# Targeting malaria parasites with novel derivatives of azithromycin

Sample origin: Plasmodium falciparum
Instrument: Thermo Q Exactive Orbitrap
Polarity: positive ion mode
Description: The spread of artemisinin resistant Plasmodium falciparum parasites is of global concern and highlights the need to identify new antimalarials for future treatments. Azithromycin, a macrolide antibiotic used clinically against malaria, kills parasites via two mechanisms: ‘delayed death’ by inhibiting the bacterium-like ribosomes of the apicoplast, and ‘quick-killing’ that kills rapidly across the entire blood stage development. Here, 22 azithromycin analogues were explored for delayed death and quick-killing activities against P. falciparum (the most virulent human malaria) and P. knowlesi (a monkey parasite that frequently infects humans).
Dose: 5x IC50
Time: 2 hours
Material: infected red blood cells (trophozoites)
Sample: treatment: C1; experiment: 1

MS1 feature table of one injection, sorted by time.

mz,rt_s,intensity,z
401.341,286,1.5e5,-
87.077,286,5.9e4,-
740.608,287,2.0e5,-
93.958,287,1.7e5,-
814.622,287,9.0e4,-
339.289,287,7.3e4,-
635.545,287,1.5e5,-
272.233,287,7.8e4,-
655.511,288,1.4e5,-
385.346,288,6.6e4,-
392.319,288,4.6e4,-
697.523,289,1.4e5,-
177.127,289,8.1e4,-
419.348,290,2.0e5,-
214.100,290,5.6e4,-
641.511,291,1.5e5,-
423.409,292,1.4e5,-
423.077,292,1.0e5,-
235.154,292,6.7e4,-
315.280,293,1.5e5,-
522.355,293,1.4e5,-
252.180,293,7.0e4,-
643.526,294,1.9e5,-
212.106,294,6.6e4,-
611.543,295,1.8e5,-
161.096,295,6.3e4,-
334.294,295,4.6e4,-
89.842,295,3.8e4,-
375.247,296,1.8e5,-
163.123,296,1.8e5,-
617.510,296,1.8e5,-
432.238,296,1.3e5,-
341.261,296,1.2e5,-
640.583,297,2.1e5,-
362.326,297,1.5e5,-
823.562,297,1.3e5,-
721.554,297,5.2e4,-
626.571,297,4.9e4,-
87.733,297,4.8e4,-
405.376,298,1.6e5,-
688.509,298,1.5e5,-
186.124,298,1.0e5,-
179.107,298,9.7e4,-
423.538,298,9.3e4,-
168.123,298,5.4e4,-
656.514,298,5.0e4,-
381.275,299,5.0e4,-
391.284,300,1.2e5,-
796.582,300,1.2e5,-
351.259,300,6.0e4,-
423.756,301,1.6e5,-
641.589,301,9.0e4,-
792.563,301,8.0e4,-
282.279,301,5.8e4,-
744.494,301,5.1e4,-
832.589,302,7.9e4,-
317.324,303,1.3e5,-
662.570,303,1.3e5,-
816.702,303,1.1e5,-
658.539,303,1.1e5,-
383.330,303,1.0e5,-
235.154,303,9.1e4,-
85.101,303,9.0e4,-
194.117,303,8.9e4,-
812.673,303,8.6e4,-
530.282,303,8.5e4,-
87.511,303,7.1e4,-
321.282,303,4.2e4,-
632.525,303,4.0e4,-
369.240,303,1.2e5,-
423.769,303,1.1e5,-
93.957,304,5.7e4,-
276.196,304,3.7e4,-
142.086,304,3.1e4,-
385.346,305,9.5e4,-
414.234,306,1.9e5,-
616.407,306,1.1e5,-
353.247,306,8.1e4,-
231.170,306,4.6e4,-
171.101,306,3.0e4,-
269.099,307,1.1e5,-
173.136,307,4.4e4,-
423.220,308,1.3e5,-
269.161,308,7.6e4,-
403.279,308,3.3e4,-
356.279,309,1.7e5,-
315.300,309,9.5e4,-
661.559,309,8.0e4,-
93.957,309,7.7e4,-
434.305,309,7.5e4,-
86.951,309,7.1e4,-
639.495,309,4.2e4,-
423.543,309,3.8e4,-
794.568,311,8.9e4,-
644.530,312,9.2e4,-
776.608,312,9.0e4,-
252.180,312,6.1e4,-
316.178,312,3.4e4,-
317.171,313,1.2e5,-
285.242,313,1.0e5,-
